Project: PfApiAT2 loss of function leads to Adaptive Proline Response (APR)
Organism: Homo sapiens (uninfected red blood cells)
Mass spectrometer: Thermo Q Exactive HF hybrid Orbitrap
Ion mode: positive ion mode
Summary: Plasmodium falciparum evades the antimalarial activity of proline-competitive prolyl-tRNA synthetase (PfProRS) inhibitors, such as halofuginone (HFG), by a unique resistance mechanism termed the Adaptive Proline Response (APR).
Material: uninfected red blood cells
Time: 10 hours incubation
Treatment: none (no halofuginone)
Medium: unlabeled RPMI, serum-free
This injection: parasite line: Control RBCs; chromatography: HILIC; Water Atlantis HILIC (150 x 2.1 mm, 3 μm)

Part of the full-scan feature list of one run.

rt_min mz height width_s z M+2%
13.10 72.081 4.0e5 11 - -
13.11 187.219 2.7e5 5 - -
13.14 102.128 1.1e6 2 - -
13.14 186.228 5.9e5 25 1 -
13.14 214.098 4.4e5 68 - -
13.14 141.958 9.9e5 10 - -
13.15 102.128 1.1e6 6 - -
13.16 124.087 3.0e5 2 - -
13.17 141.958 9.6e5 9 - -
13.18 129.139 9.6e5 3 - -
13.20 102.128 1.1e6 2 - -
13.20 124.087 3.2e5 6 - -
13.23 187.219 2.9e5 5 - -
13.23 214.079 4.9e5 41 - -
13.23 186.213 6.3e5 13 - -
13.23 146.154 2.5e5 50 - -
13.24 75.100 7.3e5 7 - -
13.24 215.089 3.6e5 251 - -
13.24 118.065 7.5e5 8 - -
13.27 77.038 2.1e5 20 - -
13.29 124.087 3.2e5 3 - -
13.29 72.081 3.1e5 3 - -
13.30 186.214 6.2e5 7 - -
13.30 186.214 5.6e5 3 - -
13.31 102.128 1.2e6 7 - -
13.31 118.086 1.3e6 4 - -
13.34 214.100 5.5e5 75 - -
13.35 118.065 7.5e5 2 - -
13.35 141.958 1.0e6 4 - -
13.36 72.081 3.7e5 3 - -
13.37 187.218 2.9e5 3 - -
13.39 187.218 2.5e5 1 - -
13.39 158.154 4.3e5 270 - -
13.39 124.087 3.5e5 6 - -
13.40 216.096 2.8e5 71 - -
13.41 217.107 5.6e5 244 - -
13.41 187.219 2.7e5 2 - -
13.42 186.213 6.6e5 11 - -
13.42 75.100 6.2e5 3 - -
13.42 72.081 3.5e5 12 - -
13.46 124.087 3.1e5 3 - -
13.47 187.219 2.7e5 2 - -
13.47 75.100 6.8e5 2 - -
13.49 118.087 1.3e6 2 - -
13.49 129.139 9.0e5 34 - -
13.49 118.065 7.3e5 8 - -
13.49 77.038 2.4e5 27 - -
13.50 187.218 2.9e5 3 - -
13.52 75.100 7.2e5 6 - -
13.54 118.086 1.3e6 5 - -
13.54 112.112 2.2e5 19 - -
13.55 203.223 1.2e6 61 - -
13.55 124.087 3.2e5 6 - -
13.55 187.219 3.1e5 3 - -
13.55 123.081 2.2e5 28 - -
13.56 144.982 6.7e5 25 1 -
13.56 102.128 1.1e6 5 - -
13.56 107.070 4.8e5 24 - -
13.59 188.228 7.6e5 307 - -
13.62 118.086 1.4e6 10 - -
13.62 124.087 3.1e5 5 - -
13.62 186.214 6.0e5 8 - -
13.62 187.219 3.1e5 5 - -
13.64 118.065 7.6e5 5 - -
13.64 200.201 2.7e5 65 1 -
13.64 296.045 2.6e5 60 - -
13.65 102.128 1.1e6 2 - -
13.66 102.128 1.1e6 5 - -
13.67 186.213 6.6e5 5 - -
13.67 214.079 4.7e5 15 - -
13.67 118.065 6.6e5 1 - -
13.69 146.980 3.0e5 59 - -
13.69 118.065 7.2e5 1 - -
13.69 187.219 2.8e5 4 - -
13.72 72.081 3.5e5 13 - -
13.72 83.060 3.3e5 12 - -
13.72 186.214 6.6e5 5 - -
13.72 124.087 2.9e5 3 - -
13.73 102.128 1.2e6 3 - -
13.73 144.982 5.4e5 8 1 -
13.75 118.065 7.6e5 3 - -
13.75 187.219 2.8e5 4 - -
13.76 186.213 5.9e5 6 - -
13.76 124.087 3.2e5 4 - -
13.77 104.107 5.1e5 5 - -
13.77 75.100 5.5e5 1 - -
13.79 118.086 1.2e6 4 - -
13.80 77.038 2.1e5 15 - -
13.80 214.081 3.5e5 9 - -
13.81 186.214 5.7e5 5 - -
13.81 214.079 4.3e5 25 - -
13.82 75.100 6.0e5 7 - -
13.84 118.065 8.1e5 85 - -
13.84 186.213 5.7e5 4 - -
13.86 186.215 3.5e5 5 - -
13.87 186.213 4.4e5 8 - -
13.90 146.165 1.2e6 4 - -
13.90 722.429 2.6e5 3 - -
13.91 798.578 2.7e5 2 - -
13.92 758.500 3.2e5 1 - -
13.92 799.364 2.8e5 3 - -
13.93 756.245 2.4e5 1 - -
13.93 758.148 2.1e5 4 - -
13.93 759.599 2.1e5 8 - -
13.94 758.699 2.5e5 2 2 -
13.95 721.381 9.2e5 2 - -
13.95 658.434 2.4e5 3 - -
13.95 720.334 2.3e5 3 - -
13.96 723.236 2.4e5 4 - -
13.96 797.946 2.2e5 1 - -
13.96 759.546 3.5e5 2 - -
13.96 794.100 3.4e5 7 - -
13.97 756.349 3.4e5 2 - -
13.97 689.544 2.5e5 2 - -
13.97 760.246 2.1e5 5 - -
13.98 799.156 2.5e5 3 - -
13.98 689.408 3.0e5 2 - -
13.98 718.619 2.6e5 2 3 -
13.98 799.419 2.5e5 3 - -
13.98 721.666 2.4e5 3 - -
13.99 756.299 2.5e5 2 - -
13.99 799.783 2.4e5 4 - -
13.99 756.147 3.7e5 2 2 -
13.99 719.380 2.4e5 2 - -
14.00 722.140 3.1e5 3 - -
14.00 722.618 2.4e5 5 - -
14.00 722.666 2.2e5 4 3 -
14.00 755.599 2.1e5 6 - -
14.00 758.448 5.0e5 5 - -
14.00 722.430 4.2e5 2 - -
14.00 755.048 2.9e5 3 - -
14.00 798.630 2.8e5 10 - -
14.00 793.890 2.7e5 6 - -
14.00 794.675 2.4e5 2 - -
14.00 799.311 2.3e5 5 - -
14.00 719.189 2.2e5 3 - -
14.00 756.199 2.2e5 4 - -
14.00 686.636 2.1e5 2 - -
14.01 796.261 5.0e5 3 - -
14.01 723.333 2.9e5 1 - -
14.01 720.428 4.3e5 2 - -
14.01 689.636 2.9e5 4 - -
14.01 754.349 2.2e5 3 - -
14.01 794.161 2.1e5 3 - -
14.01 688.454 1.1e6 7 - -
14.01 658.654 5.7e5 4 - -
14.01 758.647 3.6e5 2 - -
14.01 794.839 3.5e5 2 - -
14.01 687.819 3.1e5 3 - -
14.01 752.745 2.1e5 2 - -
14.02 798.104 4.9e5 1 - -
14.02 718.424 2.5e5 7 3 -
14.02 719.331 2.3e5 2 - -
14.02 798.366 5.1e5 6 - -
14.02 720.523 4.6e5 2 - -
14.02 794.734 3.9e5 2 - -
14.02 798.420 3.7e5 2 - -
14.02 754.448 3.3e5 4 - -
14.02 758.749 3.0e5 1 2 -
14.02 631.251 2.9e5 3 - -
14.02 758.849 2.9e5 3 - -
14.02 721.761 2.2e5 3 - -
14.03 721.047 6.8e5 4 - -
14.03 758.298 4.7e5 2 - -
14.03 758.098 3.4e5 1 - -
14.03 755.199 2.5e5 5 - -
14.03 795.266 2.4e5 2 - -
14.03 721.238 2.2e6 11 1 -
14.03 721.381 1.8e6 7 - -
14.03 688.408 1.0e6 4 - -
14.03 796.789 7.2e5 1 - -
14.03 688.818 5.4e5 2 1 -
14.03 796.418 4.3e5 4 - -
14.03 798.526 4.0e5 1 - -
14.03 754.997 2.7e5 4 - -
14.03 793.206 2.2e5 3 - -
14.04 721.477 1.0e6 2 1 -
14.04 796.471 3.8e5 2 - -
14.04 796.578 2.5e5 4 1 -
14.04 721.094 1.1e6 6 - -
14.04 658.829 3.9e5 2 - -
14.04 799.155 3.8e5 1 - -
14.04 658.567 3.6e5 7 - -
14.04 799.262 3.3e5 4 - -
14.04 795.417 2.8e5 5 - -
14.04 753.644 2.3e5 3 - -
14.04 718.616 2.1e5 2 - -
14.05 688.772 4.8e5 2 - -
14.05 794.890 3.9e5 4 - -
14.05 658.480 3.7e5 4 - -
14.05 658.437 3.6e5 3 - -
14.05 794.048 3.4e5 5 - -
14.05 759.843 2.8e5 3 - -
14.05 754.248 2.5e5 4 - -
14.05 755.247 2.4e5 5 - -
14.05 757.399 2.1e6 12 - -
14.05 757.449 1.8e6 11 - -
14.05 796.840 9.2e5 3 - -
14.05 658.611 5.7e5 2 - -
14.05 756.302 3.5e5 3 - -
